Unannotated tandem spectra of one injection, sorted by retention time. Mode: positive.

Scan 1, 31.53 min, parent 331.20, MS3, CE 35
x = { 207.189, 229.186, 249.315, 254.318, 267.005, 270.960, 285.156, 294.942, 296.232, 301.102, 313.234, 314.208 };
int = { 6, 6, 5, 8, 2, 100, 10, 2, 6, 21, 35, 3 };

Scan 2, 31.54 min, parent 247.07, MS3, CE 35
x = { 144.100, 201.041, 202.073, 218.849, 229.145, 230.133 };
int = { 16, 7, 3, 3, 100, 15 };

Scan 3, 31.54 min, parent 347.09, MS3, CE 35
x = { 144.123, 187.886, 215.119, 228.263, 241.063, 245.263, 256.188, 269.138, 270.250, 272.389, 274.272, 275.220, 281.145, 285.221, 301.103, 311.274, 329.247, 330.405 };
int = { 8, 7, 13, 6, 9, 8, 6, 8, 25, 10, 24, 7, 8, 15, 18, 42, 100, 17 };

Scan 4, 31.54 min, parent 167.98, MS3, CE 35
x = { 110.016, 122.060, 124.011, 125.995, 126.868, 138.000, 140.049, 150.009 };
int = { 100, 7, 6, 53, 17, 33, 4, 61 };

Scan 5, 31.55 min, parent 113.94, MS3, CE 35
x = { 95.971 };
int = { 100 };

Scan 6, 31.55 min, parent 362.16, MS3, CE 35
x = { 186.149, 236.131, 242.085, 246.151, 256.214, 262.173, 268.167, 274.084, 284.110, 292.210, 302.188, 316.193, 320.172, 334.343, 344.186 };
int = { 2, 100, 3, 4, 4, 19, 3, 5, 4, 2, 14, 3, 20, 12, 14 };

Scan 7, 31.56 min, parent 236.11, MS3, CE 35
x = { 109.138, 119.887, 130.920, 139.108, 147.831, 159.923, 176.074, 177.242, 206.250, 208.241, 217.902 };
int = { 6, 25, 3, 3, 26, 3, 100, 2, 3, 7, 9 };

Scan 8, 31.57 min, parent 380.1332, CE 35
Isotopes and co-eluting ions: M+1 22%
x = { 236.084, 289.866, 362.141 };
int = { 18, 4, 100 };

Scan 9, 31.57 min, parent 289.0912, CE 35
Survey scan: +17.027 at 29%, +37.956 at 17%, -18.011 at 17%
x = { 96.879, 106.990, 126.829, 145.101, 215.118, 244.993, 253.195, 271.030, 280.003 };
int = { 2, 5, 26, 7, 4, 6, 14, 100, 16 };

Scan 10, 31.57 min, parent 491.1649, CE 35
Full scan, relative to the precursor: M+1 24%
x = { 198.158, 312.171, 329.187, 340.786, 347.205, 352.934, 367.218, 371.131, 419.323, 430.127, 437.152, 454.122, 455.069, 473.360, 481.879 };
int = { 2, 6, 87, 3, 4, 4, 10, 100, 4, 3, 5, 2, 24, 59, 10 };

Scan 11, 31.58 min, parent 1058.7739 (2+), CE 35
x = { 1032.845, 1037.551, 1040.602, 1043.604, 1849.312, 1898.853, 1918.708, 1925.355, 1926.696, 1936.774, 1952.402, 1953.582, 1959.888, 1975.875, 1977.275, 1987.459, 1994.435, 1998.571 };
int = { 36, 53, 100, 67, 66, 30, 29, 28, 38, 44, 28, 63, 33, 59, 65, 69, 43, 59 };

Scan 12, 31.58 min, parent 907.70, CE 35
x = { 857.061, 861.930, 863.777, 866.276, 873.318, 878.573, 879.648, 881.881, 883.712, 884.581, 885.328, 886.890, 887.926, 889.741, 890.531, 892.095, 894.563, 895.185 };
int = { 14, 10, 13, 13, 11, 10, 59, 28, 24, 42, 24, 22, 64, 100, 51, 57, 100, 32 };

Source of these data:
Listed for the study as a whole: food metagenome, blank sample
Instrument: LTQ-FT (Thermo Fisher Scientific)
Sample: organism: food metagenome; food: Honey
Title: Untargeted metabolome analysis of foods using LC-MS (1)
